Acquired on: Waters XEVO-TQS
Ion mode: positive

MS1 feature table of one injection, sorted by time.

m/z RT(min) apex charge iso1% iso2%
393.265 2.49 1.1e7 - - -
541.902 2.51 1.4e7 - - -
393.073 2.51 1.2e7 - - -
686.819 2.53 1.2e7 - - -
414.966 2.55 1.2e7 - - -
686.947 2.57 1.2e7 - - -
402.548 2.57 1.1e7 - - -
401.907 2.58 1.2e7 - - -
393.137 2.60 1.1e7 - - -
485.700 2.60 1.1e7 - - -
687.075 2.62 1.2e7 - - -
488.389 2.62 1.2e7 - - -
415.222 2.62 1.1e7 - - -
393.201 2.64 1.1e7 - - -
349.415 2.64 1.1e7 - - -
542.670 2.66 1.1e7 - - -
611.161 2.68 1.3e7 - - -
326.561 2.68 1.2e7 - - -
457.663 2.69 1.5e7 - - -
760.555 2.69 1.2e7 - - -
487.941 2.73 1.3e7 - - -
761.131 2.73 1.1e7 - - -
611.609 2.73 1.1e7 - - -
268.562 2.75 1.5e7 - - -
799.151 2.75 1.3e7 - - -
542.734 2.75 9.9e6 - - -
348.839 2.77 1.3e7 - - -
760.683 2.77 1.2e7 - - -
611.673 2.77 1.2e7 - - -
686.627 2.80 1.0e7 - - -
240.586 2.82 1.2e7 - - -
686.563 2.84 1.2e7 - - -
609.433 2.84 1.2e7 - - -
334.820 2.84 1.2e7 - - -
570.771 2.84 1.1e7 - - -
144.619 2.84 1.1e7 - - -
362.858 2.84 1.0e7 - - -
371.116 2.86 1.1e7 - - -
326.113 2.88 1.3e7 - - -
326.049 2.88 1.2e7 - - -
488.389 2.88 1.1e7 - - -
610.649 2.89 1.2e7 - - -
415.222 2.91 1.3e7 - - -
686.691 2.91 1.1e7 - - -
393.201 2.93 1.2e7 - - -
760.939 2.95 1.2e7 - - -
401.971 2.95 1.2e7 - - -
687.075 2.95 1.2e7 - - -
760.875 2.98 1.3e7 - - -
611.225 3.00 1.1e7 - - -
388.720 3.00 1.1e7 - - -
686.883 3.00 1.0e7 - - -
832.882 3.02 1.1e7 - - -
683.362 3.04 1.1e7 - - -
269.138 3.08 1.0e7 - - -
832.370 3.11 1.5e7 - - -
760.555 3.11 1.3e7 - - -
799.471 3.11 1.2e7 - - -
610.777 3.11 1.1e7 - - -
760.619 3.13 1.3e7 - - -
760.747 3.13 1.2e7 - - -
326.177 3.15 1.2e7 - - -
686.499 3.15 1.2e7 - - -
262.800 3.15 1.1e7 - - -
760.875 3.17 1.2e7 - - -
415.094 3.17 1.0e7 - - -
541.902 3.17 1.0e7 - - -
516.746 3.20 1.1e7 - - -
178.550 3.20 1.1e7 - - -
326.113 3.20 1.1e7 - - -
334.756 3.22 1.4e7 - - -
268.626 3.22 1.3e7 - - -
401.971 3.22 1.2e7 - - -
570.643 3.24 1.3e7 - - -
832.626 3.24 1.1e7 - - -
460.608 3.26 1.1e7 - - -
402.483 3.29 1.1e7 - - -
760.683 3.31 1.3e7 - - -
358.313 3.31 1.2e7 - - -
326.561 3.31 1.1e7 - - -
686.627 3.31 1.1e7 - - -
832.690 3.33 1.2e7 - - -
832.818 3.35 1.1e7 - - -
761.003 3.35 1.0e7 - - -
402.419 3.40 1.2e7 - - -
799.535 3.40 1.2e7 - - -
541.966 3.42 1.1e7 - - -
128.805 3.44 1.2e7 - - -
799.407 3.48 1.1e7 - - -
757.355 3.49 1.1e7 - - -
348.775 3.53 1.2e7 - - -
799.343 3.55 1.3e7 - - -
144.555 3.55 1.2e7 - - -
570.707 3.57 1.2e7 - - -
760.619 3.57 1.2e7 - - -
570.003 3.57 1.1e7 - - -
305.692 3.59 1.2e7 - - -
832.498 3.59 1.2e7 - - -
269.074 3.60 1.2e7 - - -
760.683 3.60 1.1e7 - - -
326.369 3.60 1.1e7 - - -
326.498 3.62 1.1e7 - - -
610.329 3.66 1.2e7 - - -
570.771 3.66 1.2e7 - - -
402.227 3.68 1.3e7 - - -
799.983 3.73 1.2e7 - - -
799.407 3.73 1.2e7 - - -
263.248 3.73 1.1e7 - - -
686.883 3.75 1.4e7 - - -
402.035 3.75 1.3e7 - - -
799.343 3.75 1.3e7 - - -
268.946 3.75 1.2e7 - - -
799.919 3.75 1.1e7 - - -
268.690 3.75 1.1e7 - - -
799.727 3.77 1.2e7 - - -
798.447 3.77 1.2e7 - - -
326.561 3.77 1.1e7 - - -
542.606 3.80 1.1e7 - - -
262.608 3.82 1.6e7 - - -
800.047 3.82 1.2e7 - - -
144.555 3.84 1.5e7 - - -
402.483 3.84 1.1e7 - - -
415.030 3.84 1.1e7 - - -
262.480 3.86 1.3e7 - - -
570.579 3.86 1.1e7 - - -
348.711 3.88 1.0e7 - - -
800.111 3.88 1.0e7 - - -
262.800 3.90 1.7e7 - - -
460.480 3.90 1.2e7 - - -
140.393 3.90 1.2e7 - - -
362.858 3.90 1.2e7 - - -
263.120 3.91 1.6e7 - - -
262.672 3.93 1.7e7 - - -
263.248 3.93 1.2e7 - - -
262.864 3.95 1.7e7 - - -
262.544 3.97 1.5e7 - - -
145.259 3.97 1.2e7 - - -
799.983 3.97 1.1e7 - - -
326.177 3.99 1.1e7 - - -
757.355 3.99 1.1e7 - - -
144.491 4.00 1.1e7 - - -
326.369 4.00 1.0e7 - - -
268.882 4.00 1.0e7 - - -
362.794 4.02 1.4e7 - - -
760.491 4.02 1.1e7 - - -
460.608 4.02 1.0e7 - - -
402.035 4.04 1.1e7 - - -
460.543 4.04 1.1e7 - - -
610.265 4.06 1.1e7 - - -
570.067 4.06 1.0e7 - - -
542.030 4.08 1.1e7 - - -
348.839 4.10 1.3e7 - - -
250.701 4.11 9.9e6 - - -
145.195 4.13 1.5e7 - - -
831.858 4.15 1.1e7 - - -
570.259 4.17 1.2e7 - - -
252.941 4.17 9.8e6 - - -
331.555 4.19 1.2e7 - - -
145.259 4.19 1.1e7 - - -
799.919 4.19 1.1e7 - - -
334.756 4.20 1.3e7 - - -
487.877 4.20 1.2e7 - - -
362.858 4.20 1.1e7 - - -
831.986 4.20 1.1e7 - - -
253.069 4.20 1.1e7 - - -
402.483 4.26 1.2e7 - - -
349.223 4.26 1.2e7 - - -
348.775 4.26 1.1e7 - - -
181.367 4.31 1.5e7 - - -
402.099 4.31 1.3e7 - - -
252.877 4.31 1.1e7 - - -
305.692 4.33 1.3e7 - - -
570.195 4.33 1.2e7 - - -
799.791 4.33 1.1e7 - - -
609.625 4.33 1.1e7 - - -
262.480 4.33 9.9e6 - - -
799.599 4.35 1.1e7 - - -
570.579 4.35 1.1e7 - - -
800.047 4.37 1.2e7 - - -
326.305 4.39 1.1e7 - - -
402.227 4.42 1.4e7 - - -
609.561 4.42 1.3e7 - - -
757.355 4.42 1.2e7 - - -
144.619 4.44 1.5e7 - - -
760.491 4.44 1.3e7 - - -
799.855 4.44 1.2e7 - - -
402.163 4.46 1.2e7 - - -
334.756 4.46 1.2e7 - - -
128.549 4.50 1.3e7 - - -
128.613 4.51 1.5e7 - - -
262.544 4.51 1.2e7 - - -
250.637 4.51 1.1e7 - - -
268.626 4.53 1.3e7 - - -
460.543 4.53 1.1e7 - - -
162.161 4.53 1.1e7 - - -
798.383 4.55 1.2e7 - - -
349.159 4.57 1.1e7 - - -
348.839 4.59 1.2e7 - - -
402.291 4.61 1.3e7 - - -
161.905 4.61 1.2e7 - - -
760.683 4.61 1.1e7 - - -
542.094 4.62 1.2e7 - - -
686.371 4.62 1.1e7 - - -
402.419 4.62 1.1e7 - - -
348.903 4.62 1.1e7 - - -
349.223 4.64 1.2e7 - - -
447.549 4.64 9.9e6 - - -
542.030 4.68 1.2e7 - - -
162.161 4.70 1.2e7 - - -
358.249 4.73 1.2e7 - - -
542.542 4.73 1.2e7 - - -
326.433 4.73 1.1e7 - - -
349.287 4.75 1.1e7 - - -
357.161 4.81 1.5e7 - - -
140.393 4.81 1.2e7 - - -
305.692 4.82 1.2e7 - - -
362.858 4.82 1.2e7 - - -
799.855 4.84 1.3e7 - - -
609.561 4.84 1.3e7 - - -
683.362 4.84 1.2e7 - - -
402.163 4.86 1.3e7 - - -
402.035 4.86 1.3e7 - - -
760.747 4.90 1.2e7 - - -
609.497 4.90 1.1e7 - - -
460.095 4.93 1.1e7 - - -
686.819 4.93 1.1e7 - - -
460.287 4.95 1.3e7 - - -
359.210 4.97 1.2e7 - - -
356.393 4.99 1.6e7 - - -
388.656 5.01 1.2e7 - - -
799.663 5.04 1.4e7 - - -
534.157 5.04 1.3e7 - - -
162.225 5.06 1.3e7 - - -
161.649 5.06 1.1e7 - - -
459.967 5.08 1.3e7 - - -
445.885 5.08 1.2e7 - - -
326.369 5.10 1.1e7 - - -
542.286 5.12 1.4e7 - - -
270.354 5.12 1.2e7 - - -
799.919 5.13 1.3e7 - - -
760.683 5.13 1.2e7 - - -
542.542 5.17 1.2e7 - - -
534.349 5.17 1.1e7 - - -
798.319 5.19 1.2e7 - - -
460.415 5.19 1.1e7 - - -
161.713 5.21 1.2e7 - - -
341.797 5.21 1.1e7 - - -
402.291 5.22 1.3e7 - - -
446.013 5.22 1.1e7 - - -
831.986 5.22 1.0e7 - - -
534.093 5.24 1.3e7 - - -
459.967 5.24 1.1e7 - - -
578.004 5.26 1.3e7 - - -
516.554 5.26 1.2e7 - - -
161.649 5.26 1.2e7 - - -
252.557 5.32 1.3e7 - - -
686.371 5.33 1.4e7 - - -
610.265 5.33 1.3e7 - - -
387.760 5.33 1.3e7 - - -
516.298 5.33 1.2e7 - - -
445.821 5.35 1.3e7 - - -
621.914 5.35 1.1e7 - - -
516.426 5.37 1.2e7 - - -
686.435 5.39 1.3e7 - - -
402.419 5.39 1.3e7 - - -
541.966 5.39 1.1e7 - - -
542.030 5.41 1.3e7 - - -
761.195 5.41 1.1e7 - - -
401.907 5.42 1.2e7 - - -
334.756 5.42 1.0e7 - - -
799.343 5.44 1.5e7 - - -
446.077 5.44 1.2e7 - - -
542.094 5.46 1.3e7 - - -
516.554 5.48 1.2e7 - - -
577.940 5.50 1.2e7 - - -
622.042 5.53 1.2e7 - - -
542.158 5.55 1.7e7 - - -
534.477 5.55 1.4e7 - - -
356.329 5.55 1.1e7 - - -
610.265 5.57 1.4e7 - - -
622.234 5.59 1.2e7 - - -
445.949 5.62 1.3e7 - - -
609.625 5.62 1.3e7 - - -
253.197 5.62 1.3e7 - - -
686.499 5.62 1.2e7 - - -
459.903 5.64 1.3e7 - - -
542.094 5.64 1.2e7 - - -
799.599 5.66 1.4e7 - - -
622.362 5.66 1.1e7 - - -
683.362 5.68 1.2e7 - - -
799.983 5.68 1.2e7 - - -
516.490 5.68 1.1e7 - - -
161.649 5.70 1.3e7 - - -
490.245 5.70 1.2e7 - - -
622.426 5.73 1.2e7 - - -
799.407 5.75 1.6e7 - - -
577.876 5.75 1.3e7 - - -
542.478 5.75 1.3e7 - - -
446.141 5.77 1.2e7 - - -
387.760 5.79 1.1e7 - - -
621.914 5.79 1.1e7 - - -
799.471 5.81 1.5e7 - - -
161.713 5.81 1.4e7 - - -
359.210 5.81 1.3e7 - - -
710.054 5.81 1.2e7 - - -
144.619 5.81 1.1e7 - - -
799.855 5.83 1.3e7 - - -
666.272 5.83 1.1e7 - - -
445.821 5.84 1.4e7 - - -
487.813 5.86 1.4e7 - - -
686.371 5.86 1.4e7 - - -
459.903 5.86 1.3e7 - - -
489.861 5.86 1.2e7 - - -
516.362 5.88 1.4e7 - - -
610.201 5.88 1.4e7 - - -
622.170 5.88 1.3e7 - - -
401.971 5.88 1.3e7 - - -
578.388 5.88 1.3e7 - - -
181.367 5.90 1.4e7 - - -
542.414 5.90 1.3e7 - - -
490.117 5.90 1.2e7 - - -
578.452 5.90 1.2e7 - - -
268.498 5.92 1.4e7 - - -
799.215 5.93 1.6e7 - - -
710.054 5.93 1.2e7 - - -
490.309 5.95 1.3e7 - - -
799.727 5.95 1.3e7 - - -
542.158 5.95 1.3e7 - - -
799.279 5.97 1.6e7 - - -
798.319 5.97 1.4e7 - - -
161.777 5.99 1.7e7 - - -
799.535 6.01 1.5e7 - - -
622.362 6.01 1.4e7 - - -
800.047 6.01 1.3e7 - - -
799.599 6.01 1.3e7 - - -
489.925 6.01 1.2e7 - - -
799.791 6.03 1.3e7 - - -
799.663 6.03 1.3e7 - - -
402.227 6.04 1.6e7 - - -
490.181 6.04 1.5e7 - - -
445.757 6.04 1.4e7 - - -
358.249 6.08 1.6e7 - - -
609.625 6.08 1.2e7 - - -
145.195 6.08 1.1e7 - - -
799.151 6.10 1.7e7 - - -
799.855 6.10 1.4e7 - - -
144.811 6.10 1.3e7 - - -
621.914 6.10 1.2e7 - - -
487.813 6.10 1.2e7 - - -
609.689 6.12 1.4e7 - - -
402.419 6.12 1.3e7 - - -
686.371 6.13 1.6e7 - - -
542.286 6.13 1.2e7 - - -
686.435 6.13 1.2e7 - - -
799.919 6.15 1.2e7 - - -
542.414 6.17 1.3e7 - - -
490.053 6.17 1.3e7 - - -
339.749 6.21 1.3e7 - - -
445.885 6.23 1.4e7 - - -
240.522 6.23 1.3e7 - - -
622.426 6.26 1.2e7 - - -
339.941 6.28 1.3e7 - - -
610.201 6.28 1.3e7 - - -
490.245 6.30 1.4e7 - - -
799.791 6.30 1.4e7 - - -
542.350 6.30 1.2e7 - - -
144.747 6.32 1.4e7 - - -
761.259 6.32 1.4e7 - - -
577.812 6.32 1.3e7 - - -
490.309 6.32 1.3e7 - - -
621.786 6.32 1.2e7 - - -
577.876 6.35 1.4e7 - - -
446.141 6.35 1.3e7 - - -
798.319 6.35 1.2e7 - - -
683.362 6.37 1.6e7 - - -
489.989 6.39 1.4e7 - - -
144.875 6.39 1.4e7 - - -
542.222 6.39 1.4e7 - - -
666.080 6.39 1.3e7 - - -
609.753 6.41 1.3e7 - - -
446.077 6.41 1.2e7 - - -
799.471 6.44 1.5e7 - - -
144.811 6.44 1.3e7 - - -
799.855 6.44 1.3e7 - - -
145.003 6.46 1.5e7 - - -
621.914 6.46 1.4e7 - - -
490.373 6.46 1.3e7 - - -
761.195 6.48 1.6e7 - - -
609.881 6.48 1.6e7 - - -
145.067 6.48 1.4e7 - - -
446.013 6.48 1.3e7 - - -
622.106 6.50 1.6e7 - - -
610.137 6.50 1.5e7 - - -
161.649 6.50 1.4e7 - - -
686.435 6.50 1.4e7 - - -
487.813 6.52 1.6e7 - - -
799.535 6.52 1.6e7 - - -
610.073 6.54 1.7e7 - - -
750.762 6.54 1.5e7 - - -
240.522 6.54 1.5e7 - - -
